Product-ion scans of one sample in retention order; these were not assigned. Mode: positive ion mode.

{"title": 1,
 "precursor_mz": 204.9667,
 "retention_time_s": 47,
 "ms2": [[118.069, 3], [146.057, 8], [147.962, 3], [159.091, 4], [160.101, 3], [183.003, 2], [188.068, 100], [188.930, 3], [189.070, 12]]}

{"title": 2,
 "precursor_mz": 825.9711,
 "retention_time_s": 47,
 "ms2": [[192.144, 19], [205.069, 16], [205.100, 22], [229.926, 15], [241.894, 19], [245.888, 19], [247.892, 17], [247.906, 20], [250.879, 18], [263.910, 15], [268.888, 20], [312.880, 16], [447.907, 22], [581.956, 28], [622.032, 31], [693.963, 26], [732.821, 15], [825.978, 100]]}

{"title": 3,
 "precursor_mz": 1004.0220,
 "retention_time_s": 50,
 "ms2": [[87.089, 7], [156.864, 6], [283.109, 11], [387.778, 7], [395.023, 3], [680.883, 5], [744.896, 4], [901.984, 4], [903.067, 5], [913.066, 4], [929.462, 3], [943.845, 4], [943.993, 100], [944.865, 7], [945.014, 30], [946.009, 3], [972.673, 5]]}

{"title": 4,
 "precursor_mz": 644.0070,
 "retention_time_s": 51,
 "ms2": [[231.077, 15], [274.896, 14], [341.094, 14], [362.239, 19], [442.922, 13], [480.473, 21], [640.397, 4], [641.298, 26], [644.007, 100]]}

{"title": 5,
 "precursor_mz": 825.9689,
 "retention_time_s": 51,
 "ms2": [[205.093, 13], [228.876, 7], [243.888, 7], [244.886, 10], [245.887, 10], [247.875, 9], [337.904, 7], [339.906, 12], [357.890, 10], [387.902, 7], [579.945, 7], [622.024, 14], [622.053, 9], [693.883, 12], [693.940, 18], [734.350, 7], [745.971, 7], [825.961, 100]]}

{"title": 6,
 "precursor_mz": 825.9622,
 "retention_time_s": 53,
 "ms2": [[165.939, 9], [205.087, 10], [236.966, 9], [243.900, 17], [263.896, 14], [299.928, 9], [337.903, 11], [355.902, 9], [357.904, 9], [400.982, 15], [460.018, 10], [469.930, 9], [478.013, 13], [581.929, 10], [583.923, 9], [622.017, 20], [695.922, 16], [825.967, 100]]}

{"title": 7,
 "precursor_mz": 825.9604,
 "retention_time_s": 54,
 "ms2": [[175.990, 12], [205.092, 11], [265.902, 8], [273.895, 12], [337.898, 8], [449.903, 8], [459.961, 7], [467.900, 9], [539.998, 9], [565.954, 17], [581.922, 21], [583.955, 9], [594.931, 8], [622.023, 17], [643.992, 8], [675.947, 8], [821.995, 10], [825.966, 100]]}

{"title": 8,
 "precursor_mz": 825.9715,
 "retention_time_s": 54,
 "ms2": [[187.999, 13], [190.071, 11], [226.982, 9], [262.885, 11], [336.887, 12], [433.934, 9], [447.902, 10], [458.020, 13], [469.911, 11], [544.976, 11], [561.929, 12], [581.933, 16], [622.022, 18], [693.948, 11], [781.569, 9], [789.974, 10], [822.004, 12], [825.979, 100]]}

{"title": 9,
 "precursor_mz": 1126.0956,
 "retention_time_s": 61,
 "ms2": [[133.046, 4], [146.059, 6], [181.084, 3], [188.069, 40], [189.071, 7], [204.064, 4], [205.096, 100], [206.100, 16], [283.101, 4], [353.258, 6], [355.190, 4], [425.150, 4], [648.832, 3], [921.790, 5], [921.937, 4], [922.009, 22], [1066.101, 4], [1124.383, 5]]}

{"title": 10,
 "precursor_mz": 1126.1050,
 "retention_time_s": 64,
 "ms2": [[159.094, 6], [188.072, 32], [188.772, 5], [189.073, 8], [204.034, 5], [205.095, 100], [206.107, 7], [247.919, 7], [249.065, 4], [283.102, 7], [284.098, 7], [299.967, 5], [503.862, 6], [889.251, 5], [921.937, 6], [922.019, 30], [923.000, 8], [924.019, 7]]}

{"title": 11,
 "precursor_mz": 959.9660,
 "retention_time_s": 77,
 "ms2": [[283.117, 12], [317.927, 14], [342.918, 13], [357.894, 11], [425.489, 10], [499.027, 20], [561.929, 26], [625.005, 15], [675.981, 16], [678.008, 4], [781.001, 9], [795.226, 11], [817.175, 10], [838.164, 13], [866.115, 9], [910.100, 4], [957.956, 17], [959.962, 100]]}

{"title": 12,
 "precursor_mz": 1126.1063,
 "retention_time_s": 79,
 "ms2": [[115.054, 1], [170.057, 2], [188.033, 1], [188.070, 43], [189.073, 3], [205.096, 100], [206.098, 15], [321.931, 1], [789.980, 1], [840.176, 1], [922.006, 21], [923.012, 6], [924.036, 1]]}

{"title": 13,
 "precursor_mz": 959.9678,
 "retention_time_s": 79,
 "ms2": [[247.927, 21], [337.120, 13], [376.952, 15], [414.935, 8], [490.914, 13], [565.967, 5], [639.943, 10], [789.982, 24], [886.290, 14], [955.931, 13], [957.987, 14], [959.968, 100]]}

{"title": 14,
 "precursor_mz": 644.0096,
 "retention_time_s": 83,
 "ms2": [[249.063, 11], [279.006, 8], [327.035, 5], [333.038, 7], [385.119, 11], [405.999, 7], [424.997, 5], [507.058, 8], [514.657, 8], [601.751, 13], [616.420, 5], [644.008, 100]]}

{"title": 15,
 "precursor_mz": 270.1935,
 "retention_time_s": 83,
 "ms2": [[97.062, 18], [183.154, 5], [195.066, 14], [211.143, 9], [270.190, 100]]}

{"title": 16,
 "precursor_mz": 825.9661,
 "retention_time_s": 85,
 "ms2": [[188.081, 12], [227.077, 13], [239.950, 7], [245.894, 17], [263.904, 13], [265.930, 6], [337.912, 11], [339.232, 7], [339.892, 7], [475.988, 7], [489.040, 6], [540.003, 6], [559.931, 8], [622.030, 9], [655.834, 8], [821.958, 8], [823.019, 10], [825.962, 100]]}

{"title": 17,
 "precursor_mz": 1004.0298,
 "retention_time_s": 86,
 "ms2": [[283.109, 7], [410.784, 5], [424.815, 4], [441.754, 8], [522.195, 4], [720.981, 2], [745.058, 5], [778.811, 4], [790.985, 6], [866.703, 7], [922.003, 5], [943.900, 9], [943.987, 100], [944.994, 19], [945.997, 5]]}

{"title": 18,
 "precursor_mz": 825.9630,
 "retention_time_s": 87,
 "ms2": [[188.070, 9], [222.971, 13], [229.915, 13], [229.932, 15], [232.931, 9], [247.900, 9], [249.007, 8], [261.904, 9], [339.871, 9], [398.879, 9], [470.920, 18], [503.087, 8], [561.924, 10], [581.934, 27], [673.963, 8], [693.927, 13], [708.888, 11], [825.968, 100]]}

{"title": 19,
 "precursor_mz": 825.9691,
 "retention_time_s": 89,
 "ms2": [[226.916, 14], [227.923, 13], [247.891, 11], [248.899, 14], [262.874, 12], [353.057, 19], [355.906, 12], [469.925, 19], [533.266, 13], [581.875, 14], [581.937, 33], [622.032, 15], [659.940, 11], [693.951, 17], [724.117, 13], [727.617, 27], [822.995, 14], [825.962, 100]]}

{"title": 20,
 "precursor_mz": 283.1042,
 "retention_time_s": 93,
 "ms2": [[109.106, 90], [115.074, 72], [165.164, 100], [210.187, 66], [223.081, 74], [223.204, 85], [247.239, 79], [265.232, 62]]}

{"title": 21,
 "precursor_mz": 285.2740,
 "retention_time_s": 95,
 "ms2": [[83.081, 51], [98.103, 79], [101.099, 62], [103.073, 64], [176.021, 58], [248.235, 47], [251.252, 70], [265.253, 90], [276.143, 100]]}

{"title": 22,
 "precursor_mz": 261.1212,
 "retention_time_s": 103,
 "ms2": [[97.058, 7], [107.040, 6], [113.069, 7], [133.052, 5], [136.076, 15], [155.077, 6], [197.129, 6], [203.083, 8], [219.108, 4], [237.948, 4], [245.079, 3], [245.098, 7], [245.224, 4], [256.963, 6], [261.118, 100]]}

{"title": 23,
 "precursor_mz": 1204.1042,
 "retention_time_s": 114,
 "ms2": [[281.174, 5], [283.101, 100], [284.093, 7], [284.112, 11], [544.218, 3], [614.116, 5], [669.232, 6], [698.077, 3], [807.919, 5], [877.824, 4], [918.746, 2], [935.135, 5], [943.886, 4], [943.993, 42], [945.007, 11], [946.753, 2]]}

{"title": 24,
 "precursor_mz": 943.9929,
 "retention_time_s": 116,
 "ms2": [[229.921, 3], [268.974, 7], [309.112, 7], [319.115, 3], [323.254, 6], [395.001, 11], [424.665, 3], [492.015, 6], [527.058, 6], [685.941, 10], [695.730, 7], [711.976, 3], [789.995, 8], [827.563, 4], [902.004, 7], [944.003, 100]]}

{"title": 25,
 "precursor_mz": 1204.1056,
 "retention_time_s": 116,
 "ms2": [[234.907, 5], [283.105, 100], [284.106, 33], [285.111, 9], [301.111, 4], [338.138, 7], [356.102, 6], [581.284, 5], [658.125, 6], [704.793, 4], [707.607, 4], [722.038, 5], [865.110, 6], [943.881, 7], [943.996, 50], [945.011, 13], [946.022, 13], [1024.214, 4]]}

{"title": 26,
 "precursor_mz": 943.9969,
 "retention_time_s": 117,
 "ms2": [[209.006, 14], [266.956, 7], [275.996, 9], [296.874, 11], [317.100, 7], [362.170, 12], [456.954, 11], [480.276, 14], [622.021, 7], [636.062, 5], [718.288, 8], [789.990, 9], [901.978, 6], [922.008, 5], [943.997, 100]]}

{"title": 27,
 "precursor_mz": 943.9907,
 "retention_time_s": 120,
 "ms2": [[128.072, 4], [162.899, 10], [283.083, 13], [333.063, 7], [421.017, 26], [468.991, 6], [565.981, 4], [623.039, 5], [648.138, 6], [675.209, 7], [685.240, 6], [943.994, 100]]}

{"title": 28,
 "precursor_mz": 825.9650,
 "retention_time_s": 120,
 "ms2": [[235.108, 21], [238.949, 15], [243.893, 21], [261.120, 22], [266.882, 20], [283.105, 14], [337.896, 36], [354.907, 16], [432.926, 15], [449.903, 16], [451.912, 19], [471.916, 14], [581.240, 14], [601.366, 16], [693.943, 26], [693.981, 15], [746.989, 15], [825.961, 100]]}

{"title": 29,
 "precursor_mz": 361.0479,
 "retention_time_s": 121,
 "ms2": [[116.067, 58], [209.049, 39], [217.128, 40], [222.972, 36], [235.113, 35], [244.128, 37], [245.123, 38], [253.133, 82], [264.104, 33], [317.106, 60], [319.029, 35], [330.145, 34], [333.047, 100], [334.039, 52], [335.041, 40], [337.149, 40], [359.063, 38], [361.052, 53]]}

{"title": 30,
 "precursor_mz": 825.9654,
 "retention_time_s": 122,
 "ms2": [[183.907, 22], [219.106, 23], [232.918, 23], [245.883, 23], [263.905, 24], [283.104, 15], [299.921, 17], [303.118, 25], [328.980, 18], [339.899, 17], [401.143, 27], [449.910, 29], [472.925, 26], [543.209, 23], [584.224, 20], [693.938, 28], [695.958, 27], [825.962, 100]]}

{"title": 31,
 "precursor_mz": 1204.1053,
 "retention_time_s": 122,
 "ms2": [[282.997, 3], [283.105, 100], [284.107, 10], [343.072, 3], [460.052, 5], [503.001, 4], [504.068, 5], [513.013, 5], [649.067, 4], [780.286, 4], [833.965, 3], [890.226, 4], [943.905, 6], [943.998, 45], [944.996, 11], [946.012, 4], [947.606, 4], [1037.199, 4]]}

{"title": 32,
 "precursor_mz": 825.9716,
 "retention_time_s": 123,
 "ms2": [[101.003, 17], [250.906, 12], [263.902, 13], [299.828, 17], [301.221, 13], [319.927, 14], [390.934, 19], [413.926, 17], [435.200, 13], [459.949, 16], [463.233, 12], [477.143, 15], [546.937, 12], [584.953, 19], [585.934, 14], [615.023, 13], [616.977, 19], [825.973, 100]]}

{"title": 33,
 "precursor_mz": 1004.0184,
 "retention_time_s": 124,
 "ms2": [[80.947, 13], [251.083, 8], [504.935, 12], [545.959, 4], [568.726, 4], [738.579, 10], [747.162, 8], [773.179, 10], [809.040, 8], [887.254, 7], [922.034, 6], [943.979, 100], [944.930, 8], [944.983, 64], [946.001, 6], [996.576, 11]]}

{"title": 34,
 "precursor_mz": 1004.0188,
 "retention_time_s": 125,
 "ms2": [[212.092, 9], [216.098, 13], [427.156, 11], [483.438, 11], [538.453, 8], [621.950, 4], [624.025, 7], [658.619, 9], [723.168, 13], [778.854, 5], [791.002, 6], [921.996, 5], [943.820, 6], [943.908, 10], [943.991, 100], [944.973, 18], [945.998, 6], [973.858, 4]]}

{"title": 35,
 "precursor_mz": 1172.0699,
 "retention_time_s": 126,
 "ms2": [[251.080, 98], [252.080, 11], [523.873, 3], [594.553, 7], [611.654, 8], [617.915, 6], [677.540, 9], [841.198, 5], [943.988, 100], [944.984, 19], [946.023, 6], [948.054, 4], [1112.228, 5]]}

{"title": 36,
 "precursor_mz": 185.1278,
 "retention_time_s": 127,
 "ms2": [[131.975, 18], [185.130, 100]]}

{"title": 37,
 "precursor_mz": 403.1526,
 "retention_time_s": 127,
 "ms2": [[169.133, 5], [188.066, 13], [269.203, 8], [299.201, 13], [335.036, 10], [337.210, 9], [362.194, 9], [387.017, 7], [403.157, 100]]}

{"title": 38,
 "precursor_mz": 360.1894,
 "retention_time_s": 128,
 "ms2": [[98.058, 14], [116.070, 13], [129.080, 10], [195.107, 9], [196.113, 10], [214.069, 11], [217.132, 48], [218.138, 8], [245.078, 9], [245.094, 8], [245.127, 32], [246.129, 10], [249.105, 11], [263.142, 32], [281.211, 7], [301.180, 13], [336.999, 15], [360.185, 100]]}

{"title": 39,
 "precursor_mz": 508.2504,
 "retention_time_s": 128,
 "ms2": [[110.072, 19], [181.107, 11], [193.061, 11], [207.158, 9], [209.069, 10], [209.111, 8], [218.142, 7], [227.117, 25], [234.128, 11], [281.136, 13], [283.106, 13], [391.214, 27], [419.207, 12], [439.215, 6], [464.869, 13], [491.161, 7], [506.264, 7], [508.246, 100]]}

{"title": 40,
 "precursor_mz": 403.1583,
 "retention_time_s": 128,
 "ms2": [[99.985, 11], [136.060, 14], [150.082, 9], [163.083, 11], [175.038, 9], [212.960, 16], [217.117, 9], [226.114, 11], [231.108, 10], [242.992, 10], [244.106, 10], [245.132, 11], [251.147, 11], [297.191, 9], [299.209, 13], [305.143, 10], [319.030, 15], [403.155, 100]]}

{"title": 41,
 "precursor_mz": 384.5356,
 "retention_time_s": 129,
 "ms2": [[101.069, 17], [110.069, 31], [181.096, 11], [183.148, 23], [199.107, 29], [211.143, 20], [215.138, 16], [217.117, 72], [235.117, 21], [249.098, 29], [252.164, 13], [266.124, 55], [267.128, 11], [270.823, 15], [296.155, 31], [314.173, 100], [345.168, 14], [363.175, 32]]}

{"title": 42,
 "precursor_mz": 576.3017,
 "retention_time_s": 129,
 "ms2": [[101.069, 26], [207.118, 19], [217.120, 70], [218.120, 20], [235.116, 81], [243.135, 15], [249.095, 28], [266.123, 47], [276.160, 15], [300.145, 27], [314.170, 100], [315.187, 16], [316.173, 19], [328.132, 16], [363.174, 47], [364.178, 17], [500.235, 16], [576.301, 47]]}

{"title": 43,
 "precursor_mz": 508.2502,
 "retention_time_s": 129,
 "ms2": [[110.067, 26], [181.097, 12], [217.116, 8], [227.111, 67], [228.114, 20], [235.103, 11], [237.039, 8], [245.133, 12], [263.070, 8], [273.100, 11], [277.116, 8], [280.110, 9], [391.216, 19], [419.206, 32], [420.963, 10], [448.357, 9], [490.243, 9], [508.251, 100]]}

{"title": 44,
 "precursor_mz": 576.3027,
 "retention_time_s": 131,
 "ms2": [[110.071, 10], [195.107, 10], [217.117, 82], [235.119, 58], [249.099, 29], [252.137, 11], [266.121, 34], [296.164, 9], [314.166, 100], [315.169, 47], [345.169, 11], [363.171, 24], [364.182, 14], [391.175, 9], [473.238, 13], [545.298, 13], [546.325, 10], [573.313, 15]]}

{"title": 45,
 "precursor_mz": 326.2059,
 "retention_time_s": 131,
 "ms2": [[86.096, 25], [132.105, 36], [183.135, 18], [183.154, 36], [197.125, 21], [211.144, 55], [213.165, 17], [226.159, 26], [229.152, 100], [245.022, 19], [267.284, 29], [268.267, 22], [269.149, 14], [270.081, 23], [284.994, 19], [303.282, 48], [304.063, 15]]}

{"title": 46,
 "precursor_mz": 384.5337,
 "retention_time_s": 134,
 "ms2": [[101.069, 34], [110.073, 45], [155.087, 21], [181.100, 23], [199.105, 43], [208.108, 21], [215.137, 41], [217.118, 100], [235.116, 31], [248.116, 20], [252.174, 23], [266.125, 88], [267.127, 32], [286.172, 22], [296.163, 48], [314.173, 64], [328.144, 27], [363.173, 37]]}

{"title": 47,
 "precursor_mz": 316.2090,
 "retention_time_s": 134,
 "ms2": [[102.088, 100], [115.031, 46], [123.085, 28], [123.118, 40], [148.063, 38], [171.073, 42], [173.116, 37], [197.090, 36], [304.171, 42]]}

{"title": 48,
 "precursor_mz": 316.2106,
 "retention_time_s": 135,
 "ms2": [[102.091, 27], [118.079, 11], [123.110, 13], [149.055, 10], [171.100, 12], [173.128, 8], [195.116, 11], [201.122, 12], [240.136, 9], [241.111, 7], [275.104, 12], [316.209, 100]]}

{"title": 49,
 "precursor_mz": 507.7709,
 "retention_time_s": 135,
 "ms2": [[168.114, 11], [208.113, 21], [217.109, 17], [251.079, 17], [252.031, 10], [263.152, 10], [266.124, 17], [278.145, 9], [281.243, 13], [285.057, 11], [296.160, 20], [314.175, 100], [329.123, 12], [346.137, 10], [363.181, 25], [474.235, 10], [476.236, 14], [506.262, 15]]}

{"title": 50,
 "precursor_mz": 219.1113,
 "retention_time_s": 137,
 "ms2": [[146.094, 19], [154.988, 24], [191.117, 16], [219.109, 100]]}

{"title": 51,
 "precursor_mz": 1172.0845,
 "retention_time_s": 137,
 "ms2": [[251.022, 8], [251.037, 7], [251.079, 60], [252.043, 10], [252.087, 10], [253.117, 9], [418.206, 9], [501.324, 9], [508.128, 8], [577.062, 7], [680.207, 7], [730.930, 8], [907.160, 7], [943.839, 15], [943.988, 100], [945.008, 16], [945.966, 7], [989.298, 10]]}

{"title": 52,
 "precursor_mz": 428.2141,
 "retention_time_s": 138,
 "ms2": [[162.103, 34], [166.060, 30], [199.102, 31], [217.117, 100], [218.125, 25], [219.115, 25], [235.118, 43], [236.121, 29], [241.111, 43], [252.145, 35], [267.126, 43], [269.104, 78], [296.166, 32], [314.174, 38], [315.173, 27], [363.170, 28], [398.162, 27], [420.712, 30]]}

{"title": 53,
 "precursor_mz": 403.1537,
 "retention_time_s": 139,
 "ms2": [[115.082, 49], [186.087, 19], [231.103, 100], [240.124, 57], [265.002, 48], [303.081, 62], [342.191, 64]]}

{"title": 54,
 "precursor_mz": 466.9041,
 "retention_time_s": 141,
 "ms2": [[98.059, 9], [110.071, 13], [149.026, 20], [166.053, 100], [168.048, 12], [177.057, 10], [195.110, 11], [213.125, 10], [235.117, 34], [237.130, 13], [249.098, 16], [252.130, 17], [265.125, 23], [266.121, 30], [268.167, 11], [278.159, 30], [296.168, 19], [363.167, 9]]}

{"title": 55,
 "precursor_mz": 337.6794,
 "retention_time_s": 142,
 "ms2": [[143.119, 46], [144.113, 27], [171.091, 19], [171.114, 84], [201.124, 23], [233.115, 16], [238.863, 16], [239.096, 8], [244.084, 20], [244.128, 100], [245.214, 13], [251.146, 15], [261.124, 20], [315.858, 9], [320.201, 18], [320.347, 14], [327.658, 19], [331.177, 12]]}

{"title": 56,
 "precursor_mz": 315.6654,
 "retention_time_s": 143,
 "ms2": [[84.054, 49], [84.079, 33], [129.099, 49], [130.046, 67], [184.131, 40], [185.122, 33], [213.086, 36], [222.125, 36], [223.125, 40], [229.160, 39], [241.133, 43], [255.108, 37], [255.151, 36], [266.155, 49], [272.133, 100], [276.963, 35], [291.016, 35], [304.151, 38]]}

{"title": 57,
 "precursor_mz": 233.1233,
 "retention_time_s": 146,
 "ms2": [[160.988, 21], [233.122, 100]]}

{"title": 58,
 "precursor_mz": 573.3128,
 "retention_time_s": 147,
 "ms2": [[98.057, 19], [155.078, 28], [197.103, 39], [217.121, 37], [236.135, 12], [245.128, 29], [248.102, 15], [266.128, 14], [287.086, 13], [310.189, 12], [311.209, 12], [314.167, 44], [363.170, 16], [413.232, 18], [454.293, 12], [514.269, 12], [532.340, 12], [573.312, 100]]}

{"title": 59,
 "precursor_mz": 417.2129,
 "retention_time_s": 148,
 "ms2": [[116.070, 94], [117.075, 42], [120.082, 33], [132.071, 35], [140.072, 41], [155.078, 74], [186.085, 34], [208.126, 34], [208.949, 39], [245.130, 49], [255.060, 100], [259.131, 32], [263.134, 31], [264.140, 53], [266.118, 33], [302.147, 90], [303.156, 80], [364.179, 36]]}

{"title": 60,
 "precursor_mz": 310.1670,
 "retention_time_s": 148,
 "ms2": [[84.075, 5], [104.052, 100], [106.032, 8], [116.036, 6], [138.072, 5], [147.114, 8], [151.089, 6], [152.887, 4], [177.108, 5], [211.158, 5], [217.138, 12], [218.134, 9], [244.165, 50], [245.170, 7], [249.156, 5], [255.119, 6], [286.162, 5], [293.276, 5]]}

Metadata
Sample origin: Staphylococcus aureus
Mass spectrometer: maXis
Preparation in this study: Extraction with 50/50 ethyl acetate/methanol, cleanup on Oasis HLB SPE cartridges (30 mg), LC-MS/MS on a maXis instrument.
This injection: clinical group: atopic dermatitis; extract: ethyl acetate/methanol 50/50, SPE Oasis HLB; material: bacterial isolate extract
Dataset: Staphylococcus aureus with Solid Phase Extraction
